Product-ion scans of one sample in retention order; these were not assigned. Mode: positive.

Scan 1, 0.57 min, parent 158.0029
78.9972/19;97.0076/40;106.9919/74;
125.0024/100;130.0078/2;148.0183/2;
158.0027/3

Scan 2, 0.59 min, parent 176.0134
78.9972/6;88.9527/3;97.0077/20;
106.9920/47;125.0026/100;130.0080/2;
148.0184/4;158.0030/26;176.0135/16

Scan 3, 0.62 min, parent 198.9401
80.9481/100;82.9451/51;84.9599/2;
97.0078/3;106.9921/10;125.0026/17;
158.0030/10;176.0136/6

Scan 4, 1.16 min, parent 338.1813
84.0447/12;86.0601/8;87.0443/10;
88.0758/17;98.0601/24;100.0757/8;
102.0551/14;112.0759/9;116.0709/15;
118.0863/24;130.0863/46;142.0863/12;
144.1020/32;146.0812/14;160.0970/84;
174.1128/13;204.1230/9;288.1435/19;
306.1548/100;320.1718/16;321.1085/8;
338.1857/75

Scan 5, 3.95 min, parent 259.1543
85.0649/8;93.0699/7;95.0856/11;
97.0648/34;101.0597/20;107.0856/9;
111.0805/100;119.0855/8;127.0753/12;
129.0546/8;139.0753/28;145.1012/17;
149.0961/8;159.1169/18;163.1118/23;
177.1274/30;187.1117/16;195.1379/9;
205.1224/58;223.1329/55;241.1435/15;
259.1523/74

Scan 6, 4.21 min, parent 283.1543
93.0700/47;95.0492/44;99.0441/100;
109.0648/46;119.0856/31;123.0804/73;
125.0597/30;133.1012/60;137.0961/32;
145.1012/85;151.1118/49;161.0961/45;
165.0911/31;179.1067/51;187.1118/51;
189.0910/85;205.1223/44;221.1173/57;
225.1122/47;229.1225/50;247.1329/63;
265.1388/61

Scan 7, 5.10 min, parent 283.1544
95.0492/61;95.0855/35;97.0648/56;
99.0441/100;107.0856/35;109.0648/60;
123.0804/42;125.0597/39;135.0804/35;
139.0753/45;145.1012/38;149.0961/38;
161.0961/40;165.0910/49;183.1018/59;
187.1117/49;205.1224/96;207.1016/69;
223.1329/75;247.1334/69;265.1435/94;
283.1517/95

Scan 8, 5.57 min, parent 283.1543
95.0492/47;99.0441/87;109.0649/60;
111.0805/34;123.0804/39;125.0598/56;
127.0753/26;135.0805/33;139.0754/34;
141.0910/42;145.1012/26;153.0911/30;
187.1117/40;191.1068/28;199.0965/53;
205.1224/62;207.1016/35;223.1327/26;
233.1174/28;247.1331/41;265.1438/82;
283.1520/100

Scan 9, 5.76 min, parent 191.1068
81.0701/4;83.0493/7;91.0542/5;
93.0700/5;95.0492/5;105.0700/23;
107.0856/5;109.0648/100;117.0699/6;
119.0856/11;121.0648/7;121.1012/4;
131.0856/15;145.1012/88;147.0804/5;
147.1168/14;149.0599/4;149.0961/17;
163.0755/5;163.1118/14;173.0961/21;
191.1087/78

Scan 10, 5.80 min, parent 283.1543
85.0649/14;93.0700/21;95.0492/18;
99.0441/83;101.0598/18;109.0649/25;
111.0805/14;123.0805/24;125.0598/14;
137.0961/13;139.0754/16;155.1067/15;
165.0911/18;181.0860/15;183.1019/22;
187.1118/21;205.1225/40;223.1327/13;
229.1224/15;247.1331/48;265.1436/100;
283.1518/91

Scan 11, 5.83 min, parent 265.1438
85.0650/13;93.0700/10;99.0442/29;
109.0649/8;119.0856/7;121.0648/6;
121.1012/13;123.0805/7;147.0805/30;
149.0962/6;159.1170/6;161.0962/7;
165.0911/5;181.0860/6;187.1118/10;
189.0911/7;201.1275/5;205.1224/14;
207.1017/6;229.1225/8;247.1331/14;
265.1418/100

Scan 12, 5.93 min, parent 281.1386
93.0699/15;95.0492/16;99.0441/36;
107.0855/14;109.0648/22;119.0856/14;
123.0804/24;125.0597/23;135.0805/16;
137.0597/15;147.0805/15;149.0962/14;
153.0911/14;161.0962/16;165.0911/45;
175.1118/19;177.0911/15;183.1016/79;
203.1067/26;221.1172/20;263.1279/24;
281.1366/100

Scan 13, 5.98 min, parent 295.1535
85.0649/5;93.0699/5;99.0441/9;
107.0856/5;109.0648/9;111.0805/8;
119.0856/5;123.0805/7;125.0961/5;
135.0804/6;149.0962/5;153.0911/6;
165.0910/5;167.1068/7;175.1118/6;
177.0910/9;203.1066/6;217.1217/6;
235.1322/6;263.1271/5;277.1430/10;
295.1513/100

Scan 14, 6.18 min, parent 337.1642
93.0700/6;95.0492/6;99.0441/11;
107.0856/5;109.0649/8;111.0805/5;
123.0804/5;125.0598/6;125.0961/6;
133.1012/6;135.0804/6;145.1012/6;
149.0962/5;175.1119/5;181.0862/7;
217.1222/6;249.1465/11;259.1331/5;
301.1802/8;319.1536/9;319.1905/9;
337.1623/100

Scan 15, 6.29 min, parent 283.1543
85.0649/55;93.0699/79;99.0441/64;
105.0699/28;107.0855/29;109.0648/42;
111.0804/23;123.0804/50;125.0960/68;
133.1011/80;145.1011/23;147.1167/25;
149.0961/23;151.1117/69;169.1222/69;
175.1117/46;205.1223/28;233.1535/32;
247.1329/23;251.1640/61;265.1434/50;
283.1514/100

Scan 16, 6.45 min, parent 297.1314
85.0650/9;95.0492/8;99.0441/12;
109.0649/12;111.0805/7;123.0805/8;
125.0597/6;125.0961/6;135.0804/6;
149.0962/8;153.0910/11;159.0806/6;
167.1068/6;169.0860/6;177.0913/6;
205.1225/7;223.0948/8;237.1113/6;
247.1329/7;261.1486/7;279.1592/10;
297.1310/100

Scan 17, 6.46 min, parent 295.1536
93.0699/8;95.0492/7;99.0441/16;
107.0856/7;109.0649/12;111.0805/10;
119.0856/8;123.0805/13;125.0598/9;
125.0962/9;135.0805/8;149.0962/9;
153.0911/9;167.1068/11;175.1117/9;
203.1064/9;217.1223/10;235.1328/7;
245.1172/8;263.1274/9;277.1432/12;
295.1515/100

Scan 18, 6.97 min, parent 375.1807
81.0701/5;85.0649/8;93.0700/8;
95.0493/8;95.0856/8;99.0442/13;
107.0856/6;109.0649/15;111.0805/9;
119.0857/6;123.0805/100;135.0804/7;
137.0598/7;145.1012/7;147.0804/9;
149.0963/7;151.0755/8;165.0912/46;
175.1116/5;211.0965/61;357.1683/7;
375.1775/86

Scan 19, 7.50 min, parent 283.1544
93.0700/12;95.0856/12;99.0442/25;
107.0856/12;109.0649/15;111.0805/12;
115.0755/13;123.0805/100;125.0598/31;
125.0962/13;139.0754/16;145.1012/14;
159.1169/13;163.1119/12;187.1119/16;
205.1225/23;223.1329/22;233.1175/12;
247.1327/14;251.1281/12;265.1437/17;
283.1519/92

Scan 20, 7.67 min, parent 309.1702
93.0700/7;95.0492/10;95.0856/6;
99.0441/11;107.0856/7;109.0649/11;
119.0856/10;123.0805/10;127.0754/6;
135.0804/8;139.0754/6;145.1012/6;
147.0805/6;149.0962/7;165.0910/8;
171.1168/6;175.1118/6;189.1274/6;
191.1068/6;231.1379/9;291.1587/8;
309.1672/100

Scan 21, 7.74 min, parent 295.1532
93.0700/7;95.0492/7;95.0856/7;
99.0441/13;107.0856/7;109.0649/10;
115.0754/11;116.0788/7;121.0648/6;
123.0805/9;135.0804/8;157.1013/7;
161.0961/7;163.0755/7;175.1118/10;
203.1067/10;217.1225/9;235.1328/7;
245.1172/7;263.1275/9;277.1435/9;
295.1518/100

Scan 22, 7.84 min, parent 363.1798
85.0650/8;93.0699/7;95.0493/8;
95.0856/6;99.0442/12;107.0856/6;
109.0649/11;111.0805/6;119.0855/7;
123.0805/8;125.0597/7;135.0804/8;
151.0754/7;153.0911/9;161.0962/6;
165.0912/9;175.1119/6;183.1016/11;
184.1051/8;282.1783/6;345.1693/9;
363.1777/100

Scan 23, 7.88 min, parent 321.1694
93.0700/6;95.0492/10;95.0856/5;
99.0441/9;107.0856/6;109.0649/11;
111.0805/6;123.0804/6;133.1013/5;
135.0805/8;145.1012/6;149.0962/7;
151.0754/5;159.1169/6;161.0962/5;
165.0911/6;175.1118/6;243.1379/5;
289.1429/5;303.1589/9;303.1955/7;
321.1674/100

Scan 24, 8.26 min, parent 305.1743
85.0650/6;93.0700/6;95.0492/6;
99.0441/9;101.0598/6;107.0856/6;
109.0648/10;119.0856/8;121.0649/6;
121.1011/5;123.0805/5;135.0804/5;
145.1012/6;147.0806/5;149.0962/7;
159.1169/11;161.0963/7;165.0911/5;
173.0962/6;245.1171/6;287.1639/10;
305.1726/100

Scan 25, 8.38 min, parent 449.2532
85.0649/75;93.0700/63;95.0492/72;
95.0857/51;99.0441/97;105.0700/46;
107.0856/56;109.0649/100;111.0806/61;
119.0856/48;121.0648/49;123.0805/74;
125.0598/50;125.0963/46;133.1013/47;
135.0804/67;145.1013/51;149.0963/72;
151.0755/51;161.0961/43;165.0912/82;
183.1021/82

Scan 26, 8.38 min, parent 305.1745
85.0650/8;93.0700/9;95.0493/9;
99.0442/10;101.0598/7;105.0700/8;
107.0856/10;109.0649/12;113.0597/7;
119.0857/8;121.1012/7;123.0805/9;
135.0805/11;145.1012/9;149.0963/7;
161.0962/7;165.0911/9;177.0913/7;
183.1020/12;245.1173/7;287.1643/10;
305.1728/100

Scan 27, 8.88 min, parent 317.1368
85.0649/7;93.0700/6;95.0493/5;
99.0442/11;105.0700/5;107.0856/6;
109.0649/10;119.0856/6;123.0805/7;
135.0805/10;145.1013/7;157.1012/5;
159.0806/5;161.0961/7;171.1169/5;
173.0963/5;187.1118/6;189.0913/6;
259.1331/6;285.1486/8;299.1642/9;
317.1363/100

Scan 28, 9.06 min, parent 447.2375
85.0650/6;93.0700/6;95.0492/8;
95.0857/6;99.0441/11;107.0856/8;
109.0649/12;111.0805/7;119.0856/6;
121.0651/6;121.1013/5;123.0805/8;
135.0804/8;145.1013/5;149.0963/9;
151.0755/6;161.0960/6;165.0913/9;
167.1067/5;175.1119/5;183.1018/7;
447.2370/100

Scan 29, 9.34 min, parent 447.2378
85.0650/12;93.0700/12;95.0493/13;
95.0857/11;99.0442/18;107.0857/11;
109.0649/20;111.0806/13;119.0856/11;
121.0649/9;121.1013/9;123.0806/15;
125.0599/9;125.0961/12;135.0805/15;
145.1012/11;147.0806/9;149.0963/13;
161.0959/9;165.0911/15;183.1023/17;
447.2358/100

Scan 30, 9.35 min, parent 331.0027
95.0492/2;98.9843/100;99.0441/3;
100.9885/2;107.0857/2;109.0649/4;
121.0648/2;123.0805/3;135.0805/3;
145.1014/2;149.0963/2;161.0963/2;
165.0912/2;173.0961/2;174.9923/7;
176.9892/12;203.1068/2;207.1012/2;
252.9974/2;313.1805/3

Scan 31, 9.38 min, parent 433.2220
85.0650/15;93.0700/13;95.0493/12;
95.0856/11;99.0441/21;107.0856/14;
109.0648/20;111.0806/11;119.0857/10;
123.0805/16;125.0598/10;125.0960/12;
133.1013/11;135.0805/15;149.0962/15;
151.0754/10;165.0912/16;175.1120/11;
183.1006/14;187.1117/10;415.2538/12;
433.2166/100

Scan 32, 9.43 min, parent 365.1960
85.0649/17;93.0698/16;95.0492/18;
95.0855/14;99.0441/25;107.0855/17;
109.0648/22;111.0805/16;119.0855/15;
121.0648/14;121.1010/13;123.0805/20;
125.0597/13;133.1013/13;135.0804/24;
139.0753/14;145.1012/12;149.0961/17;
165.0910/22;183.1018/27;347.1851/13;
365.1935/100

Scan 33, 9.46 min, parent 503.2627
85.0649/8;89.0598/8;93.0700/8;
95.0492/8;95.0855/7;97.0649/6;
99.0441/11;105.0700/6;107.0856/7;
109.0649/13;111.0805/9;119.0855/6;
121.1013/6;123.0804/9;124.9999/10;
133.1011/8;135.0805/7;149.0963/7;
161.0961/6;165.0912/9;183.1019/11;
503.2595/100

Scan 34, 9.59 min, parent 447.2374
85.0650/9;93.0700/10;95.0492/9;
95.0856/8;99.0442/13;105.0700/7;
107.0855/10;109.0649/15;111.0806/9;
119.0856/8;121.0648/8;123.0804/12;
125.0963/7;133.1012/8;135.0804/11;
145.1010/7;147.0805/8;149.0962/10;
161.0962/8;165.0912/16;183.1020/16;
447.2344/100

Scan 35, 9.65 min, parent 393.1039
85.0651/59;93.0699/69;95.0491/60;
95.0856/57;99.0441/75;107.0856/66;
109.0649/100;111.0805/55;119.0857/50;
121.0649/61;123.0805/76;133.1012/50;
135.0806/69;145.1011/55;149.0962/64;
151.0755/50;161.0961/49;165.0911/65;
183.1018/75;187.1115/50;276.1905/48;
351.0571/62

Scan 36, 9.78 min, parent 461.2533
85.0649/9;93.0700/12;95.0492/13;
95.0856/8;99.0441/14;105.0700/8;
107.0856/11;109.0649/20;111.0805/11;
119.0857/11;121.0648/9;121.1012/9;
123.0805/13;125.0962/8;133.1011/10;
135.0805/12;149.0962/13;161.0961/8;
165.0911/13;173.0962/9;183.1017/13;
461.2570/100

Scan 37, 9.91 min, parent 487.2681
85.0650/9;93.0700/9;95.0492/7;
95.0855/7;99.0442/10;107.0856/9;
109.0648/14;111.0804/8;119.0857/7;
121.0648/7;121.1013/6;123.0805/10;
125.0961/8;133.1012/8;135.0805/10;
145.1014/6;149.0963/9;151.1118/6;
161.0965/7;165.0912/9;183.1016/8;
487.2715/100

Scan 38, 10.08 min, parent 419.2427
85.0650/18;93.0699/22;95.0492/20;
95.0855/19;99.0441/23;107.0856/20;
109.0649/30;111.0804/19;119.0856/17;
123.0804/23;125.0961/29;126.1277/37;
127.1311/16;133.1012/20;135.0805/27;
145.1013/18;147.0806/20;149.0962/25;
165.0912/20;175.1118/18;183.1017/18;
419.2463/100

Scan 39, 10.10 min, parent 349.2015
85.0650/37;93.0700/39;95.0856/33;
99.0442/45;107.0857/46;109.0649/66;
111.0805/43;119.0856/34;121.1012/35;
123.0804/51;125.0598/32;125.0962/42;
135.0805/100;139.0754/35;147.0806/42;
149.0961/46;165.0912/33;167.1069/33;
187.1119/55;209.1171/64;267.1590/42;
331.1915/38

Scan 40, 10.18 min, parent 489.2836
85.0649/10;93.0699/11;95.0493/10;
95.0856/9;99.0442/11;105.0700/7;
107.0857/10;109.0649/17;111.0804/11;
119.0856/8;123.0804/10;125.0961/8;
133.1014/9;135.0805/11;145.1011/8;
149.0963/10;151.1118/7;161.0959/8;
165.0912/9;175.1118/8;183.1016/11;
489.2892/100

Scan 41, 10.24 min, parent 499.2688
85.0650/12;93.0699/12;95.0493/11;
95.0856/11;99.0442/15;104.1070/11;
107.0856/12;109.0649/20;111.0806/15;
119.0858/10;121.0649/9;123.0803/14;
125.0962/12;133.1011/8;135.0804/14;
149.0962/12;161.0962/12;165.0911/14;
173.0960/10;175.1118/10;183.1020/13;
499.2679/100

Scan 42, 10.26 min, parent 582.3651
85.0649/62;93.0699/61;95.0491/51;
95.0856/51;99.0440/83;107.0856/56;
109.0649/89;111.0804/71;121.1011/42;
123.0805/70;125.0962/70;135.0805/50;
145.1011/41;149.0963/57;151.1119/49;
153.0909/49;165.0911/64;167.1067/59;
183.1018/100;209.1162/43;267.1592/67;
515.3010/55

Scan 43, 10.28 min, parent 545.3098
81.0702/9;85.0650/15;93.0700/12;
95.0493/12;95.0858/10;99.0441/14;
107.0857/10;109.0648/21;111.0805/15;
119.0857/10;123.0805/16;125.0962/12;
133.1012/9;135.0804/14;147.0804/9;
149.0962/11;151.0753/9;165.0911/16;
167.1068/9;175.1117/10;183.1019/16;
545.3143/100

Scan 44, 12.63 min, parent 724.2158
87.0441/3;91.0575/6;117.0905/5;
161.0634/5;167.0558/3;175.8806/3;
217.0710/32;225.0432/7;291.0893/6;
299.0615/4;351.0567/72;393.1036/26;
425.0753/100;467.1223/35;499.0945/63

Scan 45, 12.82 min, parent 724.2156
91.0573/3;143.0522/7;161.0629/27;
167.0558/2;217.0711/100;291.0897/11;
351.0569/19;425.0753/64;499.0945/12;
647.1313/39;689.1786/11

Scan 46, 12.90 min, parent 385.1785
86.0060/1;101.9324/1;123.0414/4;
123.0804/2;128.0608/1;137.0570/1;
169.1355/1;197.8075/1;237.1095/2;
249.1086/1;268.2638/13;290.9967/1;
304.8952/1;311.1463/2;311.1797/1;
324.3267/2;385.1786/100

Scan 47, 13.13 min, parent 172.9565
90.9033/25;97.0077/2;99.0033/11;
104.0087/3;108.9138/3;122.0193/64;
131.9299/27;132.0036/23;145.0353/3;
149.9405/63;150.0143/100;167.9512/4;
172.9564/4

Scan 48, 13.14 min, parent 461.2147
84.9600/2;174.9003/3;192.9107/4;
220.9061/3;248.9009/17;266.9114/9;
379.1607/7;397.1725/27;415.1829/100;
420.1898/2;433.1933/20;438.1975/5

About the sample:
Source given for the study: environmental samples
MS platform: Q Exactive
Preparation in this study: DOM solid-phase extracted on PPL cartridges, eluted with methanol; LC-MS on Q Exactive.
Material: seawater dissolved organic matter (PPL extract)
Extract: PPL solid-phase extraction, methanol
Setting: water depth 150 m
Dataset: DOM - Patagonia Fjord
Tags: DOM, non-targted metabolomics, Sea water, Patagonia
